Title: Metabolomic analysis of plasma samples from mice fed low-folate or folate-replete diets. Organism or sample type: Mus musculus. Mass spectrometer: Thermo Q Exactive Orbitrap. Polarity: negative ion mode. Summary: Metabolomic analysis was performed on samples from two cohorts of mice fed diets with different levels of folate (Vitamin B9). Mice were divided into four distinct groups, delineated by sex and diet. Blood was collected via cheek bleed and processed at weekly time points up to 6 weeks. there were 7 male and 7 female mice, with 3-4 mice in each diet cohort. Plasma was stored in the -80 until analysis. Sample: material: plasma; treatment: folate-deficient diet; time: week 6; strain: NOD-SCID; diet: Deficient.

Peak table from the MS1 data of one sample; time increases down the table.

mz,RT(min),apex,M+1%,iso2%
310.044,12.40,3.1e4,-,-
198.928,12.40,3.0e4,-,-
667.898,12.40,2.8e4,-,-
218.886,12.40,2.6e4,-,-
135.971,12.40,2.5e4,-,-
152.918,12.42,8.0e4,-,-
312.934,12.42,5.9e4,-,-
254.904,12.42,5.7e4,-,-
332.838,12.42,4.4e4,-,-
186.116,12.42,2.9e4,-,-
145.124,12.42,2.7e4,-,-
166.023,12.42,2.5e4,-,-
238.892,12.44,2.0e5,-,-
288.988,12.44,1.9e5,-,-
358.841,12.44,9.6e4,-,-
232.875,12.44,5.5e4,-,-
296.974,12.44,4.0e4,-,-
223.134,12.44,3.3e4,-,-
117.056,12.44,2.9e4,-,-
166.041,12.44,2.7e4,-,-
260.874,12.46,1.4e5,-,-
216.919,12.46,7.0e4,-,-
191.005,12.46,6.9e4,-,-
336.870,12.46,5.9e4,-,-
286.004,12.46,5.2e4,-,-
276.848,12.46,4.3e4,-,-
408.925,12.46,4.3e4,-,-
310.957,12.46,3.0e4,-,-
374.816,12.46,2.8e4,-,-
254.104,12.46,2.4e4,-,-
147.030,12.48,2.5e5,-,-
310.970,12.48,1.8e5,-,-
449.953,12.48,6.3e4,-,-
224.907,12.48,6.2e4,-,-
217.017,12.48,5.5e4,-,-
430.919,12.48,4.8e4,-,-
274.897,12.48,4.5e4,-,-
154.088,12.48,2.9e4,-,-
378.871,12.48,2.7e4,-,-
174.909,12.48,2.6e4,-,-
212.990,12.50,1.8e5,-,-
154.999,12.50,4.5e4,-,-
332.939,12.50,4.3e4,-,-
354.934,12.50,4.1e4,-,-
405.029,12.50,3.9e4,-,-
181.088,12.50,2.7e4,-,-
310.979,12.50,2.7e4,-,-
213.002,12.52,1.7e5,-,-
332.951,12.52,6.9e4,-,-
236.912,12.52,5.9e4,-,-
238.901,12.52,5.2e4,-,-
246.978,12.52,3.9e4,-,-
264.952,12.52,3.3e4,-,-
130.999,12.52,2.9e4,-,-
208.098,12.52,2.7e4,-,-
258.894,12.52,2.5e4,-,-
122.033,12.52,2.5e4,-,-
231.000,12.53,1.4e5,-,-
234.984,12.53,1.1e5,-,-
126.989,12.53,7.4e4,-,-
189.125,12.53,7.4e4,-,-
257.925,12.53,6.7e4,-,-
144.046,12.53,2.7e4,-,-
252.982,12.55,7.5e4,-,-
228.976,12.55,3.7e4,-,-
334.864,12.55,3.0e4,-,-
169.012,12.55,2.5e4,-,-
230.987,12.55,2.5e4,-,-
174.947,12.57,1.2e5,-,-
295.997,12.57,3.9e4,-,-
282.252,12.57,2.6e4,-,-
280.237,12.57,2.5e4,-,-
157.015,12.59,1.1e5,-,-
205.036,12.59,9.4e4,-,-
308.058,12.59,4.6e4,-,-
199.970,12.59,2.8e4,-,-
127.052,12.59,2.5e4,-,-
313.005,12.61,2.4e4,-,-
285.155,12.63,9.0e4,-,-
251.042,12.63,3.4e4,-,-
187.062,12.65,3.2e4,-,-
260.911,12.65,3.0e4,-,-
305.049,12.67,1.2e5,-,-
134.865,12.67,5.0e4,-,-
216.982,12.69,9.8e4,-,-
154.063,12.69,5.1e4,-,-
171.075,12.69,3.0e4,-,-
406.904,12.71,1.1e5,-,-
335.903,12.71,4.7e4,-,-
467.142,12.71,3.3e4,-,-
414.877,12.73,3.2e4,-,-
313.932,12.73,2.7e4,-,-
360.889,12.73,2.5e4,-,-
306.077,12.75,4.4e4,-,-
170.997,12.77,1.8e5,-,-
194.906,12.77,9.2e4,-,-
370.870,12.77,5.9e4,-,-
293.892,12.77,5.1e4,-,-
210.932,12.77,4.3e4,-,-
135.945,12.77,3.6e4,-,-
265.148,12.77,3.5e4,-,-
286.014,12.77,3.1e4,-,-
336.899,12.79,1.9e5,-,-
252.925,12.79,5.7e4,-,-
233.925,12.81,9.5e4,-,-
220.937,12.81,7.4e4,-,-
234.914,12.81,6.2e4,-,-
396.866,12.81,5.1e4,33,-
311.902,12.81,3.8e4,-,-
484.880,12.81,2.9e4,-,-
260.918,12.81,2.6e4,-,-
136.937,12.81,2.5e4,-,-
292.892,12.83,2.6e5,-,-
208.935,12.83,1.1e5,-,-
286.913,12.83,5.6e4,-,-
277.145,12.83,3.2e4,-,-
474.843,12.83,3.1e4,-,-
156.952,12.83,2.8e4,-,-
227.093,12.83,2.7e4,-,-
118.952,12.85,3.5e4,-,-
411.091,12.85,3.2e4,-,-
312.900,12.85,3.1e4,-,-
386.183,12.85,3.1e4,-,-
256.896,12.85,2.7e4,-,-
125.900,12.87,2.0e5,-,-
139.007,12.87,1.9e5,-,-
310.903,12.87,1.6e5,-,-
78.959,12.87,7.6e4,-,-
239.017,12.87,3.2e4,-,-
136.992,12.87,2.6e4,-,-
143.108,12.89,2.7e5,-,-
259.921,12.89,4.2e4,-,-
214.940,12.89,2.5e4,-,-
215.057,12.89,2.4e4,-,-
244.906,12.91,4.8e4,-,-
94.978,12.91,3.0e4,-,-
199.955,12.91,2.6e4,-,-
258.922,12.93,2.2e5,-,-
276.932,12.93,1.0e5,-,-
116.929,12.93,4.7e4,-,-
140.966,12.93,4.5e4,-,-
173.958,12.95,2.7e5,-,-
337.899,12.95,4.4e4,-,-
134.961,12.95,4.0e4,-,-
174.955,12.97,1.8e5,-,-
234.922,12.97,7.5e4,-,-
159.114,12.97,3.2e4,-,-
201.077,12.97,2.9e4,-,-
196.929,12.99,4.5e4,-,-
156.944,13.01,1.4e5,-,-
158.944,13.01,3.5e4,-,-
310.130,13.01,2.8e4,-,-
174.963,13.03,4.7e4,-,-
180.959,13.05,6.7e4,-,-
99.045,13.05,2.7e4,-,-
155.947,13.07,1.3e5,-,-
156.955,13.09,6.1e4,-,-
234.933,13.09,4.5e4,-,-
338.897,13.11,2.9e4,-,-
420.856,13.14,2.8e4,-,-
236.922,13.14,2.8e4,-,-
398.874,13.16,3.2e4,-,-
222.916,13.18,6.7e4,-,-
246.930,13.18,3.7e4,-,-
262.908,13.18,3.5e4,-,-
78.959,13.20,6.7e4,-,-
380.863,13.20,3.8e4,-,-
294.905,13.20,3.1e4,-,-
228.932,13.22,1.2e5,-,-
312.012,13.22,4.0e4,-,-
275.936,13.22,3.1e4,-,-
224.916,13.24,4.7e4,-,-
436.859,13.30,2.4e4,-,-
320.896,13.32,6.5e4,-,-
143.108,13.40,2.6e5,-,-
238.871,13.40,4.1e4,-,-
386.035,13.42,1.0e5,12,-
389.038,13.42,5.0e4,-,-
237.872,13.42,3.7e4,-,-
240.871,13.44,4.7e4,-,-
328.156,13.44,2.6e4,-,-
381.204,13.46,4.0e4,21,-
234.873,13.48,3.1e4,-,-
141.067,13.50,2.4e4,-,-
287.040,13.52,2.9e4,-,-
351.011,13.52,2.5e4,-,-
285.039,13.56,3.9e4,-,-
162.894,13.56,2.7e4,-,-
143.108,13.58,2.8e5,-,-
94.993,13.58,6.4e4,-,-
219.067,13.58,5.3e4,-,-
419.151,13.58,2.5e4,-,-
185.091,13.60,1.6e5,-,-
307.030,13.60,2.8e4,-,-
265.058,13.62,8.3e4,-,-
243.082,13.62,3.8e4,-,-
353.179,13.62,3.1e4,-,-
331.185,13.62,3.0e4,-,-
267.037,13.62,2.5e4,-,-
251.063,13.64,3.6e4,-,-
181.060,13.64,3.5e4,-,-
427.010,13.64,3.0e4,-,-
229.081,13.64,2.8e4,-,-
334.143,13.64,2.6e4,-,-
203.089,13.66,7.6e4,17,-
357.028,13.66,4.0e4,-,-
96.009,13.70,5.4e4,-,-
321.201,13.70,4.7e4,-,-
269.074,13.70,3.7e4,-,-
153.113,13.72,1.3e5,-,-
291.056,13.72,9.0e4,-,-
356.187,13.74,2.8e4,-,-
319.064,13.79,9.5e4,-,-
314.190,13.79,4.3e4,-,-
309.054,13.81,2.9e4,-,-
234.933,13.85,3.2e4,-,-
143.108,13.97,2.6e5,-,-
125.900,13.99,5.3e4,-,-
341.193,14.07,9.9e4,14,-
362.149,14.07,5.2e4,-,-
125.900,14.07,4.8e4,-,-
221.155,14.07,4.3e4,-,-
315.046,14.07,2.5e4,-,-
213.085,14.09,4.7e4,-,-
295.034,14.09,3.8e4,-,-
317.025,14.09,3.7e4,-,-
173.096,14.09,2.9e4,-,-
253.077,14.11,4.5e4,-,-
156.078,14.13,1.5e5,-,-
391.181,14.13,9.2e4,14,-
235.079,14.15,2.2e5,7,-
384.193,14.15,9.0e4,18,-
413.163,14.15,3.0e4,-,-
174.102,14.17,6.7e4,-,-
211.061,14.17,6.4e4,-,-
347.217,14.17,5.4e4,-,-
279.069,14.17,4.9e4,-,-
521.329,14.17,4.5e4,-,-
251.053,14.17,3.0e4,-,-
355.057,14.17,2.7e4,-,-
401.189,14.17,2.6e4,-,-
379.207,14.19,1.3e5,-,-
293.064,14.19,6.9e4,-,-
245.088,14.19,4.2e4,-,-
179.064,14.19,2.5e4,-,-
229.062,14.21,5.6e4,-,-
187.071,14.21,5.4e4,-,-
182.110,14.21,4.5e4,-,-
125.900,14.21,3.8e4,-,-
341.044,14.21,3.3e4,-,-
485.027,14.21,2.8e4,-,-
194.034,14.21,2.7e4,-,-
138.094,14.23,2.0e5,-,-
205.095,14.23,1.3e5,-,-
301.051,14.23,1.2e5,-,-
319.050,14.23,2.4e4,-,-
455.016,14.25,3.6e4,-,-
335.027,14.25,2.6e4,-,-
114.936,14.27,8.5e4,-,-
143.108,14.29,2.6e5,-,-
96.978,14.35,1.3e5,-,-
235.122,14.45,3.7e4,-,-
143.108,14.49,2.6e5,-,-
187.121,14.57,2.6e4,-,-
150.939,14.60,2.8e4,-,-
234.933,14.66,3.9e4,-,-
78.959,14.66,3.7e4,-,-
115.077,14.76,1.7e5,-,-
96.978,14.80,1.3e5,-,-
436.859,14.86,2.5e4,-,-
358.882,14.88,8.3e4,-,-
125.900,14.98,6.3e4,-,-
192.912,15.08,2.7e4,-,-
117.929,15.10,3.6e4,-,-
143.108,15.14,2.6e5,-,-
121.030,15.14,2.3e5,-,-
398.874,15.14,3.7e4,38,27
458.840,15.16,2.9e4,-,-
380.864,15.20,4.4e4,23,-
298.914,15.25,1.1e5,-,-
114.936,15.27,6.5e4,-,-
152.972,15.27,2.9e4,-,-
112.937,15.29,2.1e5,-,-
114.936,15.43,6.7e4,-,-
143.108,15.45,2.6e5,-,-
194.940,15.45,1.3e5,-,-
134.961,15.47,3.8e4,-,-
80.965,15.49,2.8e5,-,-
280.904,15.49,8.2e4,-,-
809.260,15.49,2.4e4,-,-
78.959,15.51,2.8e4,-,-
74.994,15.55,3.8e4,-,-
121.030,15.57,2.5e5,-,-
90.972,15.57,1.4e5,-,-
125.900,15.59,7.5e4,-,-
297.918,15.59,3.5e4,-,-
80.965,15.67,2.5e5,-,-
336.899,15.71,1.7e5,-,-
78.959,15.71,4.2e4,-,-
282.856,15.73,1.0e5,-,-
260.874,15.77,2.6e5,-,-
406.904,15.77,2.1e5,22,-
484.881,15.77,4.8e4,-,-
276.848,15.77,2.5e4,-,-
474.843,15.77,2.4e4,37,-
125.900,15.79,8.9e4,-,-
158.926,15.79,8.8e4,-,-
118.942,15.79,4.5e4,-,-
254.982,15.79,4.3e4,-,-
335.903,15.79,4.1e4,-,-
378.844,15.79,3.0e4,-,-
411.091,15.81,3.3e4,-,-
322.849,15.81,2.6e4,-,-
340.841,15.83,4.5e4,-,-
396.867,15.83,4.1e4,23,-
362.823,15.85,2.9e4,-,-
338.897,15.85,2.6e4,-,-
400.827,15.85,2.5e4,-,-
318.859,15.87,1.3e5,-,-
114.936,15.87,6.9e4,-,-
337.899,15.89,3.9e4,-,-
408.901,15.92,3.5e4,-,-
210.932,15.92,3.0e4,-,-
136.992,15.92,2.5e4,-,-
123.902,15.98,2.5e5,-,-
206.047,16.00,8.0e4,-,-
143.108,16.04,2.6e5,-,-
292.892,16.14,2.4e5,-,-
310.903,16.14,1.4e5,-,-
272.884,16.14,8.0e4,-,-
293.892,16.14,5.0e4,-,-
467.142,16.14,3.0e4,-,-
281.151,16.14,2.6e4,-,-
121.030,16.16,2.4e5,-,-
78.959,16.16,2.9e4,-,-
398.826,16.18,3.4e4,-,-
140.966,16.22,5.0e4,-,-
195.906,16.26,6.8e4,-,-
78.959,16.26,2.9e4,-,-
123.902,16.28,2.4e5,-,-
294.889,16.32,3.2e4,-,-
172.951,16.32,2.5e4,-,-
114.936,16.36,7.6e4,-,-
313.932,16.36,3.1e4,-,-
123.902,16.38,2.7e5,-,-
234.922,16.38,8.8e4,-,-
370.870,16.38,5.0e4,-,-
196.904,16.40,2.6e4,-,-
78.959,16.44,2.8e4,-,-
143.108,16.46,2.6e5,-,-
328.926,16.46,1.7e5,18,-
156.956,16.46,7.3e4,-,-
311.902,16.48,3.5e4,-,-
139.007,16.50,2.0e5,-,-
114.936,16.50,6.5e4,-,-
286.913,16.54,3.9e4,-,-
94.993,16.56,1.4e5,-,-
174.955,16.62,2.1e5,-,-
392.865,16.62,6.1e4,-,-
208.935,16.64,7.1e4,-,-
156.952,16.64,3.7e4,-,-
233.925,16.66,1.3e5,-,-
115.077,16.68,1.7e5,-,-
156.944,16.68,1.6e5,-,-
155.947,16.68,1.5e5,-,-
120.997,16.68,2.8e4,-,-
436.829,16.70,3.8e4,-,-
250.948,16.72,1.1e5,-,-
135.945,16.72,4.1e4,-,-
254.920,16.77,8.0e4,-,-
205.833,16.79,3.6e4,-,-
123.902,16.81,2.5e5,-,-
232.937,16.81,2.7e4,-,-
121.030,16.89,2.4e5,-,-
123.902,16.89,2.4e5,-,-
314.887,16.93,1.1e5,-,-
414.847,16.95,5.4e4,31,-
78.959,16.99,2.6e4,-,-
123.902,17.01,2.5e5,-,-
143.108,17.11,2.6e5,-,-
174.963,17.11,5.3e4,-,-
420.856,17.13,3.3e4,-,-
222.916,17.15,1.2e5,-,-
172.971,17.23,7.0e4,-,-
121.030,17.25,2.3e5,-,-
180.959,17.25,9.8e4,-,-
290.030,17.25,3.6e4,-,-
265.149,17.27,3.6e4,-,-
360.889,17.29,3.5e4,-,-
154.960,17.33,8.1e4,-,-
354.880,17.33,5.0e4,-,-
319.900,17.33,2.6e4,-,-
203.835,17.37,3.9e4,-,-
204.914,17.41,1.7e5,-,-
246.930,17.41,7.8e4,19,-
138.942,17.43,3.8e4,-,-
320.897,17.45,8.1e4,-,-
262.908,17.45,8.0e4,-,-
336.869,17.47,4.3e4,-,-
170.997,17.49,1.8e5,-,-
